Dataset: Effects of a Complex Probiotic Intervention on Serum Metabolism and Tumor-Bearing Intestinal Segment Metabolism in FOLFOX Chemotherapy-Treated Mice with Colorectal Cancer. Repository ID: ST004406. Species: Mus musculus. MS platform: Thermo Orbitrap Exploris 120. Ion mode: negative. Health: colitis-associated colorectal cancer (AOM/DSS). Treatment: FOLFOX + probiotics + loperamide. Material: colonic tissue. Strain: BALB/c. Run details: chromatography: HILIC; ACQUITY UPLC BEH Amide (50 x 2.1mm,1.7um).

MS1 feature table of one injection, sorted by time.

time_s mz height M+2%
181 310.009 1.8e5 -
181 740.272 1.6e5 -
181 1006.175 1.5e5 -
182 550.875 1.1e6 56
182 436.904 8.7e5 -
182 434.946 8.5e5 -
182 338.928 7.0e5 -
182 336.970 6.8e5 -
182 1002.698 6.7e5 50
182 933.743 6.0e5 -
182 532.922 5.9e5 -
182 187.001 5.9e5 -
182 952.714 5.7e5 -
182 534.881 5.7e5 -
182 396.978 5.1e5 -
182 1121.639 5.1e5 25
182 1001.702 4.9e5 -
182 833.773 4.5e5 -
182 902.729 4.2e5 -
182 951.718 4.1e5 -
182 836.264 3.8e5 -
182 904.227 3.7e5 -
182 1119.649 3.5e5 -
182 738.286 3.3e5 -
182 736.298 3.2e5 -
182 884.259 3.2e5 64
182 853.742 2.9e5 -
182 97.978 2.8e5 -
182 1022.666 2.8e5 -
182 934.243 2.6e5 -
182 379.224 2.6e5 -
182 840.753 2.6e5 -
182 453.895 2.5e5 -
182 1070.657 2.5e5 72
182 132.946 2.5e5 -
182 689.300 2.4e5 -
182 837.256 2.3e5 -
182 630.899 2.3e5 -
182 410.001 2.2e5 -
182 1151.644 2.2e5 55
182 666.802 2.1e5 -
182 638.813 2.1e5 -
182 144.973 1.9e5 -
182 436.944 1.9e5 -
182 637.820 1.7e5 -
182 536.880 1.7e5 -
182 377.208 1.6e5 -
182 608.908 1.5e5 -
182 212.957 1.4e5 -
182 980.738 1.6e6 96
182 604.863 1.5e6 44
182 736.793 1.2e6 -
182 552.894 1.1e6 -
182 737.788 1.1e6 -
182 735.796 9.8e5 -
182 452.899 9.4e5 -
182 1080.707 8.9e5 -
182 650.851 8.9e5 19
182 835.764 8.9e5 41
182 834.769 8.2e5 -
182 885.750 7.9e5 -
182 1078.715 7.7e5 -
182 787.772 7.7e5 -
182 356.939 7.4e5 -
182 903.726 7.3e5 -
182 953.709 7.2e5 -
182 984.718 6.8e5 -
182 690.805 6.4e5 -
182 854.737 5.4e5 -
182 71.875 5.1e5 -
182 905.714 4.9e5 -
182 737.293 4.9e5 -
182 1051.687 4.7e5 69
182 786.281 4.4e5 -
182 1050.691 4.0e5 -
182 835.270 4.0e5 -
182 1101.668 3.8e5 -
182 688.305 3.6e5 -
182 1178.683 3.2e5 -
182 1004.191 2.8e5 -
182 510.932 2.8e5 -
182 1002.204 2.8e5 -
182 687.310 2.8e5 -
182 632.858 2.8e5 -
182 1000.707 2.7e5 -
182 954.208 2.7e5 69
182 856.232 2.5e5 -
182 412.955 2.5e5 -
182 171.006 2.3e5 -
182 1084.682 2.3e5 -
182 785.286 2.3e5 -
182 592.831 2.2e5 -
182 353.208 2.1e5 -
182 76.313 2.1e5 -
182 438.902 2.1e5 -
182 1118.653 2.0e5 -
182 592.931 2.0e5 -
182 240.951 2.0e5 -
182 855.238 1.9e5 -
182 714.791 1.8e5 -
182 1102.170 1.7e5 -
182 1020.675 1.7e5 -
182 730.838 1.7e5 -
182 1169.637 1.6e5 -
182 715.790 1.5e5 -
182 554.872 1.4e5 -
182 690.909 1.3e5 -
183 788.764 6.4e5 -
183 855.731 5.4e5 -
183 806.742 4.0e5 -
183 805.749 3.9e5 -
183 955.693 3.2e5 -
183 755.764 3.1e5 -
183 510.883 3.1e5 -
183 202.938 2.9e5 -
183 454.897 2.7e5 -
183 804.751 2.5e5 -
183 956.686 2.5e5 -
183 412.906 2.4e5 -
183 1103.649 2.4e5 -
183 1054.662 2.2e5 -
183 788.265 1.9e5 -
183 665.803 1.8e5 -
183 1121.146 1.8e5 -
183 985.709 1.7e5 -
183 1139.617 1.7e5 -
183 806.249 1.6e5 -
183 355.917 1.6e5 -
184 648.850 1.2e6 -
184 179.038 6.2e5 -
184 119.016 6.1e5 -
184 756.761 4.3e5 -
184 706.776 3.4e5 -
184 288.155 3.0e5 -
184 707.771 2.9e5 -
184 906.705 2.9e5 -
184 170.969 2.8e5 -
184 657.788 2.6e5 -
184 986.701 2.6e5 -
184 253.092 2.6e5 -
184 789.755 2.2e5 -
184 742.776 2.1e5 -
184 857.717 2.1e5 -
184 924.687 1.9e5 -
184 391.151 1.8e5 -
184 807.242 1.8e5 -
184 1024.648 1.8e5 -
184 1023.658 1.5e5 -
184 1055.652 1.5e5 -
184 740.764 1.5e5 -
184 1006.663 1.4e5 -
184 401.208 1.4e5 -
184 757.262 1.4e5 -
184 87.008 1.0e6 -
184 244.093 4.6e5 -
184 190.035 4.4e5 -
184 99.008 3.9e5 -
184 658.782 3.5e5 -
184 708.764 3.3e5 -
184 689.783 3.3e5 -
184 758.746 2.6e5 -
184 147.946 1.8e5 -
184 759.734 1.7e5 -
184 134.047 1.7e5 -
184 824.720 1.7e5 97
184 639.804 1.6e5 -
184 189.066 1.5e5 -
184 609.793 1.4e5 -
185 114.980 5.2e5 -
185 644.799 3.6e5 -
185 690.784 3.4e5 -
185 808.722 1.7e5 -
185 790.734 1.5e5 -
186 75.008 9.4e5 -
186 155.021 8.8e5 -
186 102.056 7.2e5 -
186 159.077 7.1e5 -
186 726.744 2.5e5 -
186 709.754 2.2e5 -
186 630.767 1.5e5 -
186 809.712 1.5e5 -
186 928.655 1.4e5 -
186 629.762 1.3e5 -
186 158.970 8.2e5 -
186 546.822 5.1e5 44
186 628.767 3.9e5 -
186 137.996 3.0e5 -
186 728.727 2.2e5 -
186 610.783 1.8e5 -
186 646.798 1.8e5 -
186 679.740 1.6e5 -
187 154.036 4.3e5 -
187 394.858 4.2e5 -
187 189.087 3.4e5 -
187 160.949 2.1e5 -
187 630.747 2.1e5 -
187 105.019 1.9e5 -
187 631.742 1.7e5 -
187 828.687 1.5e5 -
187 661.754 1.5e5 -
187 133.014 1.4e5 -
187 116.959 1.4e5 -
188 448.845 1.1e6 37
188 233.077 8.9e5 -
188 135.029 6.1e5 -
188 590.810 5.0e5 -
188 530.790 5.0e5 37
188 592.811 2.4e5 -
188 112.985 2.3e5 -
188 494.833 2.1e5 -
188 181.014 2.0e5 -
188 142.025 1.5e5 -
188 789.741 1.3e5 -
188 334.837 1.4e6 28
188 236.860 1.3e6 -
188 252.892 1.1e6 22
188 432.814 7.7e5 -
188 492.834 4.9e5 -
188 296.882 3.2e5 -
188 434.812 3.0e5 -
188 730.704 1.7e5 -
188 396.856 1.4e5 -
189 171.066 7.0e5 -
189 304.114 5.4e5 -
189 123.902 3.6e5 -
189 292.827 1.7e5 -
189 434.793 1.4e5 -
190 591.807 2.9e5 -
190 238.858 2.8e5 -
190 103.003 2.6e5 -
190 125.900 1.8e5 -
190 215.103 1.9e5 -
190 175.072 1.8e5 -
190 117.954 1.8e5 -
190 156.005 1.6e5 -
190 292.060 1.6e5 -
191 227.067 2.7e5 -
191 161.944 2.3e5 -
192 159.965 8.0e5 -
192 395.853 3.1e5 -
192 493.830 2.8e5 -
192 398.049 1.7e5 -
192 670.835 1.7e5 -
192 360.094 1.6e5 -
193 353.843 2.9e5 -
193 297.876 1.6e5 -
193 451.820 1.5e5 -
193 172.072 1.4e5 -
193 337.812 1.3e5 -
193 205.082 6.8e5 -
193 515.101 3.5e5 -
193 572.858 2.6e5 -
193 135.023 2.1e5 -
193 530.848 1.5e5 -
194 416.840 1.3e5 -
195 162.939 1.1e6 -
195 185.093 1.0e6 -
195 193.985 5.1e5 -
195 474.882 3.4e5 37
195 264.040 3.1e5 -
195 163.024 2.9e5 -
195 490.913 1.9e5 -
195 294.028 8.2e5 -
195 128.035 7.8e5 -
195 199.035 6.8e5 -
195 376.905 5.5e5 21
195 334.894 4.2e5 -
195 432.871 2.5e5 -
195 392.936 1.9e5 -
195 379.879 1.6e5 -
196 278.928 7.9e5 -
196 236.918 3.3e5 -
196 318.863 2.3e5 -
196 246.013 2.1e5 -
196 220.886 1.6e5 -
196 243.038 1.6e5 -
196 478.982 1.5e5 -
197 254.015 1.2e6 -
197 108.012 1.0e6 -
197 360.931 4.7e5 -
197 415.230 4.4e5 -
197 236.004 4.2e5 -
197 306.039 3.5e5 -
197 458.908 2.9e5 -
197 318.921 2.8e5 -
197 230.039 2.8e5 -
197 376.962 2.4e5 -
197 474.939 1.8e5 -
197 556.885 1.5e5 -
197 381.006 1.5e5 -
197 187.097 1.4e6 -
197 344.957 8.7e5 -
197 262.954 8.6e5 -
197 426.960 7.9e5 -
197 508.963 7.5e5 -
197 442.991 6.7e5 -
197 360.988 6.7e5 -
197 130.050 3.6e5 -
197 165.019 3.6e5 -
197 278.985 2.6e5 -
197 135.970 2.5e5 -
197 220.944 2.2e5 -
197 194.905 1.5e5 -
197 209.045 1.4e5 -
199 604.018 9.6e5 -
199 686.020 8.3e5 -
199 522.015 6.6e5 -
199 374.040 6.4e5 -
199 456.043 5.6e5 -
199 199.069 3.7e5 -
199 787.916 2.0e5 -
199 329.987 1.8e5 -
199 762.958 1.5e6 -
199 586.972 1.3e6 -
199 252.045 1.2e6 -
199 709.977 1.2e6 -
199 498.054 1.1e6 -
199 844.961 1.0e6 -
199 545.970 1.0e6 -
199 639.954 9.8e5 -
199 647.970 8.8e5 -
199 175.072 7.9e5 -
199 594.988 7.6e5 -
199 606.968 7.5e5 -
199 721.956 7.1e5 -
199 402.998 7.0e5 -
199 692.936 6.4e5 -
199 580.056 6.1e5 -
199 774.939 5.1e5 -
199 733.937 4.9e5 -
199 802.951 4.8e5 -
199 122.022 4.7e5 -
199 659.948 4.6e5 -
199 868.923 4.5e5 -
199 791.980 4.5e5 -
199 669.476 4.4e5 -
199 320.996 4.2e5 -
199 884.953 3.8e5 -
199 815.940 3.8e5 -
199 1008.967 3.8e5 -
199 700.953 3.7e5 -
199 658.971 3.6e5 -
199 575.492 3.4e5 -
199 512.985 3.4e5 -
199 116.972 3.3e5 -
199 822.978 3.3e5 -
199 950.924 3.2e5 -
199 566.468 2.7e5 -
199 966.956 2.6e5 -
199 897.945 2.6e5 -
199 753.935 2.4e5 -
199 804.949 2.3e5 -
199 740.973 2.2e5 -
199 363.250 1.8e5 -
199 337.235 1.7e5 -
199 908.914 1.7e5 -
199 734.438 1.6e5 -
199 775.930 1.3e5 -
200 591.022 1.5e6 -
200 704.081 1.3e6 -
200 562.057 1.2e6 -
200 696.987 1.2e6 -
200 668.975 1.2e6 -
200 615.992 1.1e6 -
200 119.016 1.1e6 -
200 810.045 1.1e6 -
200 179.037 1.1e6 -
200 663.497 1.0e6 -
200 903.003 9.8e5 -
200 373.009 9.5e5 -
200 926.963 9.2e5 -
200 778.989 7.5e5 -
200 750.978 6.9e5 -
200 553.986 6.3e5 -
200 291.006 6.2e5 -
200 892.047 6.2e5 -
200 633.487 5.6e5 -
200 621.507 5.4e5 -
200 533.988 5.3e5 -
200 745.500 5.3e5 -
200 798.483 5.0e5 -
200 635.989 4.9e5 -
200 750.023 4.8e5 -
200 171.027 4.8e5 -
200 786.500 4.6e5 -
200 485.001 4.6e5 -
200 455.012 4.5e5 -
200 389.999 4.4e5 -
200 803.958 4.3e5 -
200 860.992 4.3e5 -
200 710.478 4.2e5 -
200 985.006 4.2e5 -
200 616.494 4.2e5 -
200 757.481 4.1e5 -
200 644.060 3.9e5 -
200 885.962 3.6e5 -
200 856.942 3.3e5 -
200 553.009 3.3e5 -
200 729.974 3.1e5 -
200 751.478 3.0e5 -
